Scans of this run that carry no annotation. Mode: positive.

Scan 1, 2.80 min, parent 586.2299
m/e	Height
97.029	1
121.065	1
135.044	1
149.060	10
155.106	1
159.044	2
177.054	25
191.070	14
191.790	1
195.065	18
209.081	100
227.094	1
245.100	1

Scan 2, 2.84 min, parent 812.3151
m/e	Height
121.065	1
135.044	2
149.060	8
159.044	2
177.054	31
191.070	17
195.065	15
209.081	100
227.091	2

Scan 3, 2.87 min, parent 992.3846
m/e	Height
121.065	1
135.044	1
149.060	7
159.044	1
177.054	22
191.070	16
195.065	13
209.081	100
227.091	2

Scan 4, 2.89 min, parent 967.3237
m/e	Height
85.951	4
136.177	4
177.055	7
239.815	5
264.140	5
429.138	18
561.179	100
605.167	14
744.898	6
822.770	6

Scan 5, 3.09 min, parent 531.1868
m/e	Height
81.071	2
85.029	2
95.086	2
105.070	2
107.086	2
119.086	2
170.109	2
173.133	3
175.148	15
177.164	5
185.133	4
187.112	3
193.159	3
198.104	2
201.038	3
201.127	13
203.053	4
213.127	65
231.138	55
232.146	65
337.163	2
355.172	100

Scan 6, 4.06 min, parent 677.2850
m/e	Height
119.086	3
136.076	10
159.044	9
164.071	9
177.054	3
191.070	35
191.106	3
209.081	60
267.077	3
273.160	9
309.087	4
327.098	10
353.157	5
355.092	6
371.167	100
387.117	3
483.102	3
496.563	3
531.215	3
567.344	3
597.249	9
677.277	65

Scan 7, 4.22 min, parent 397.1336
m/e	Height
91.055	1
95.086	1
103.054	1
119.086	4
131.049	7
135.080	1
147.044	1
159.044	51
175.039	6
189.054	26
190.062	15
191.070	100
205.083	2
215.052	7
223.094	15
249.090	1
277.086	1
305.080	1
307.151	5
319.095	1
337.107	1
365.102	8

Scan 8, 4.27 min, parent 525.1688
m/e	Height
81.070	6
98.976	8
112.885	4
112.992	7
125.096	6
156.103	5
163.075	7
166.088	7
217.047	10
219.017	7
225.859	5
257.043	6
277.146	7
285.038	6
345.239	8
347.256	13
349.351	5
361.091	6
365.268	6
439.199	17
481.238	7
525.173	100

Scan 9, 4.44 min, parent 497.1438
m/e	Height
86.873	5
109.101	4
165.077	4
229.049	9
243.097	12
250.889	4
251.126	5
257.044	42
269.136	11
285.039	100
303.049	10
317.065	17
325.163	8
405.095	5
429.137	14
456.421	5
497.147	16

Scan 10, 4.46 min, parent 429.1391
m/e	Height
105.070	1
119.086	1
131.049	1
159.044	10
161.060	2
175.038	3
189.054	8
190.062	15
191.070	22
203.051	1
207.065	3
217.047	13
221.080	2
231.063	2
249.074	3
267.084	1
337.106	3
347.092	3
365.102	5
397.128	3
424.014	1
429.136	100

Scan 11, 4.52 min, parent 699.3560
m/e	Height
218.761	4
232.748	4
257.862	4
439.192	20
501.230	23
569.657	5
699.355	100

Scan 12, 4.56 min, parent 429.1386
m/e	Height
131.049	3
147.044	3
159.044	21
161.059	7
175.039	11
189.055	19
190.062	50
191.070	37
193.049	2
207.065	5
217.047	15
221.080	4
249.072	4
277.086	3
305.080	4
319.096	3
337.107	5
347.093	7
365.101	11
379.118	3
397.129	7
429.136	100

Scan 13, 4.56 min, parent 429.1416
m/e	Height
131.049	4
159.044	24
161.059	7
175.039	12
189.054	19
190.062	57
191.070	51
205.050	3
207.065	4
217.047	15
221.079	7
249.073	4
277.085	5
287.070	3
305.080	4
319.096	5
337.106	6
347.091	11
365.103	15
379.114	3
397.127	7
429.136	100

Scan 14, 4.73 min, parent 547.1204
m/e	Height
144.875	7
171.042	7
198.029	47
199.037	10
201.053	31
202.059	57
213.052	8
229.047	13
230.055	72
231.063	17
244.069	7
254.125	6
262.081	100
297.961	6
321.114	6
322.011	6
381.411	6
394.330	7

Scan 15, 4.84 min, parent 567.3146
m/e	Height
97.065	6
251.127	15
259.096	12
283.152	18
307.153	9
339.178	8
506.594	4
535.286	7
567.315	100

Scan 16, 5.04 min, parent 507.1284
m/e	Height
153.018	10
297.040	3
299.054	6
308.068	3
321.076	4
323.091	3
369.075	6
372.063	6
373.070	3
375.085	3
387.087	22
397.069	5
399.085	3
400.058	4
415.081	18
428.051	3
443.075	28
447.107	3
461.088	3
475.102	100
489.118	3
493.110	4

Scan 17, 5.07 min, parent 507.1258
m/e	Height
113.970	5
133.066	6
153.018	12
155.061	6
163.081	6
203.886	6
213.050	6
299.052	7
387.085	18
415.081	17
415.195	6
440.139	6
443.074	24
475.101	100

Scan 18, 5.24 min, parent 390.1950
m/e	Height
81.071	7
113.999	5
135.081	7
163.076	17
199.065	7
213.081	17
237.080	10
244.929	6
249.081	12
251.095	48
255.089	33
265.881	6
267.090	60
269.106	100
285.101	30
287.116	9
308.116	7
331.159	21
345.780	6
349.169	28
367.180	21

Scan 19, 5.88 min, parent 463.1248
m/e	Height
81.071	5
123.117	8
125.899	3
135.822	3
162.955	3
163.110	4
191.104	4
201.813	4
209.115	25
215.052	26
267.092	5
288.916	4
293.172	11
309.668	4
309.700	5
324.115	4
365.155	7
383.167	100
413.458	4

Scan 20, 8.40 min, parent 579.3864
m/e	Height
114.865	5
121.887	6
135.118	6
163.997	5
205.057	6
251.125	12
269.136	31
325.161	13
341.755	5
561.368	7
579.387	100

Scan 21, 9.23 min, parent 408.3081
m/e	Height
81.019	100
92.931	5
94.027	30
95.035	5
108.042	8
136.073	15
150.089	23
164.105	22
178.120	22
192.136	22
206.151	19
215.097	5
221.175	29
227.232	6
248.162	12
250.177	100
250.201	8
266.173	21

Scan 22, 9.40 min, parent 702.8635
m/e	Height
90.977	54
158.964	59
217.100	4
226.951	100
285.900	4
362.927	12
389.945	4
577.125	5
578.495	4
594.279	4

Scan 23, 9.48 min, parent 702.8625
m/e	Height
90.977	54
104.968	2
158.964	60
162.002	2
218.056	3
226.951	100
362.928	11
388.880	2
453.815	2
484.198	2

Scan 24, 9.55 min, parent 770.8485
m/e	Height
90.977	53
158.964	58
168.063	3
226.951	100
226.972	6
362.926	14
430.912	4
523.259	4
647.569	3
745.644	4

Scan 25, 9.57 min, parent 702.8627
m/e	Height
90.977	53
124.855	1
158.964	61
226.951	100
294.939	2
362.925	15
430.912	2
605.647	1

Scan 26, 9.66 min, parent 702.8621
m/e	Height
90.977	56
158.964	70
226.951	100
294.939	2
346.356	1
362.925	14
430.912	2
613.103	1

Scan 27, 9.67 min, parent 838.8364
m/e	Height
90.977	51
158.929	2
158.964	58
166.955	2
226.951	100
237.233	2
362.926	17
430.917	12
527.704	3
652.616	3
751.840	3

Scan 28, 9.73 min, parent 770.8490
m/e	Height
90.977	48
158.964	62
226.951	100
294.937	2
362.926	11
430.914	6

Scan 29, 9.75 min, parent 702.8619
m/e	Height
90.977	55
158.964	72
226.951	100
294.938	3
362.926	14
430.913	3
645.951	1

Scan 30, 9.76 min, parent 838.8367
m/e	Height
89.055	2
90.977	45
158.964	68
169.915	2
226.951	100
294.941	3
362.925	21
430.913	8
558.818	2

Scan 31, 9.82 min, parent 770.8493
m/e	Height
90.977	53
91.952	3
92.984	2
145.150	1
158.964	76
226.951	100
294.939	3
362.926	15
430.913	6
752.588	2

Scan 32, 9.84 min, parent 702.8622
m/e	Height
90.977	58
158.964	67
226.951	100
294.938	4
362.926	14
430.913	2

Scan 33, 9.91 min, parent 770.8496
m/e	Height
90.977	58
107.983	2
158.964	62
161.207	1
182.953	2
226.951	100
294.938	3
362.925	12
400.053	1
430.914	6
646.246	2
723.405	2
740.592	2

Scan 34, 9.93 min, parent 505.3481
m/e	Height
115.870	5
148.097	5
164.921	7
195.099	21
209.023	5
232.908	8
240.233	15
311.258	6
452.688	5
457.394	6
505.346	100

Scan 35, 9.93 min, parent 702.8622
m/e	Height
90.977	53
158.964	66
226.951	100
294.939	3
362.925	12
430.911	3

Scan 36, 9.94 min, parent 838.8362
m/e	Height
90.977	42
102.044	2
158.964	65
166.960	2
226.951	100
284.038	2
294.938	3
362.927	14
383.359	2
389.265	2
430.912	9

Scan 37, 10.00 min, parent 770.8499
m/e	Height
90.977	57
148.829	1
158.964	63
226.951	100
293.818	1
294.940	3
362.926	14
430.915	6

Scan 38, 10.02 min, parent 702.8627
m/e	Height
90.977	51
158.964	62
226.951	100
267.158	1
294.938	2
362.927	11
430.912	2

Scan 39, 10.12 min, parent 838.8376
m/e	Height
90.977	47
158.964	70
226.951	100
294.941	3
322.898	2
362.927	16
380.192	2
430.914	10
480.090	2
720.296	2

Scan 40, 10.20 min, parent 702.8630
m/e	Height
90.977	54
158.964	63
226.951	100
294.939	3
362.926	14
430.914	2

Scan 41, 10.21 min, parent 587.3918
m/e	Height
96.022	5
129.004	6
187.839	6
203.871	5
241.120	6
249.109	20
255.762	5
309.229	6
339.289	8
380.993	5
497.694	5
587.390	100

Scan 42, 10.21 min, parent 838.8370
m/e	Height
90.977	50
158.964	64
162.858	2
226.951	100
294.940	3
362.926	18
407.361	2
430.914	11
688.839	2

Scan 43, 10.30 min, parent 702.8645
m/e	Height
90.977	58
158.964	72
226.951	100
294.940	3
362.926	11
430.913	2

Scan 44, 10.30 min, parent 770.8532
m/e	Height
85.886	1
90.977	56
110.028	2
128.107	2
130.893	1
158.964	66
182.792	1
226.951	100
244.729	2
294.940	3
362.925	16
363.442	2
382.725	2
430.912	5
624.194	2
660.696	2
691.249	2

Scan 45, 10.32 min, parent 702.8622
m/e	Height
90.977	53
158.964	64
226.951	100
294.940	2
362.926	14
430.912	3

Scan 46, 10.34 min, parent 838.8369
m/e	Height
81.972	2
90.977	46
158.964	66
217.797	2
226.951	100
282.106	2
362.927	16
430.911	11
640.905	2

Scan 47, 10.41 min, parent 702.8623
m/e	Height
90.977	50
158.964	69
226.951	100
294.937	4
362.926	13
430.913	3
589.846	1

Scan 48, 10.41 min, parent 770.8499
m/e	Height
90.977	49
94.896	1
158.964	62
226.951	100
255.234	1
294.940	5
309.719	2
362.926	13
430.915	6
651.883	2

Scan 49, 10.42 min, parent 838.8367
m/e	Height
82.930	2
90.977	36
117.136	2
158.964	61
226.928	5
226.951	100
283.033	2
294.937	4
341.127	2
362.925	15
371.109	2
430.914	8
476.650	2

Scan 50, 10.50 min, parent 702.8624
m/e	Height
90.977	54
158.964	66
226.951	100
294.939	3
362.926	14
430.912	2

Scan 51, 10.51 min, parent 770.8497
m/e	Height
90.977	55
99.137	2
113.140	2
158.964	68
217.998	2
226.951	100
294.939	4
362.926	15
430.914	8
553.864	2
652.260	2
698.159	2

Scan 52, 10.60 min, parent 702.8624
m/e	Height
90.977	57
158.964	66
226.951	100
294.940	3
362.926	13
430.914	2

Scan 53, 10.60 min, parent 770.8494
m/e	Height
80.872	2
90.977	52
158.964	66
217.798	2
226.951	100
245.178	2
329.992	2
362.926	15
398.314	2
430.913	5

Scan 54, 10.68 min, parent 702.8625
m/e	Height
90.977	49
158.964	60
226.951	100
294.938	3
362.925	11
430.913	2

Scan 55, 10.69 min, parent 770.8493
m/e	Height
90.977	49
92.986	2
158.964	63
171.972	2
183.964	2
204.814	2
226.951	100
290.868	2
294.937	3
333.779	2
362.926	14
391.821	2
430.914	4
459.319	2

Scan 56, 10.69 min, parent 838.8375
m/e	Height
90.977	48
105.041	2
158.964	65
209.949	3
226.951	100
273.926	3
294.940	4
309.697	3
362.926	18
375.893	4
430.913	10
466.976	3
572.526	3

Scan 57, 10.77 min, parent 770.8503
m/e	Height
90.977	53
158.964	67
226.951	100
280.851	2
294.940	3
362.925	11
430.915	3
569.172	2

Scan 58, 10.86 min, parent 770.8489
m/e	Height
82.109	2
90.977	49
158.964	63
209.902	3
226.929	5
226.951	100
328.876	3
362.925	17
430.914	4
480.746	3

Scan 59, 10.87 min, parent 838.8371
m/e	Height
89.952	4
90.977	52
158.964	73
160.208	4
226.951	100
351.407	5
362.927	18
430.913	12
790.594	5

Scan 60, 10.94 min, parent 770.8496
m/e	Height
90.977	57
93.010	4
158.964	67
226.951	100
311.199	4
362.929	14
474.289	4

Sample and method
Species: Stachytarpheta cayennensis
Mass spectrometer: Q Exactive
Sample: latitude and longitude as deposited: 21.62 N, 158.01 W; material: plant; method: C18 reverse phase, positive mode, Q Exactive; extract: methanol-water (4:1)
Title: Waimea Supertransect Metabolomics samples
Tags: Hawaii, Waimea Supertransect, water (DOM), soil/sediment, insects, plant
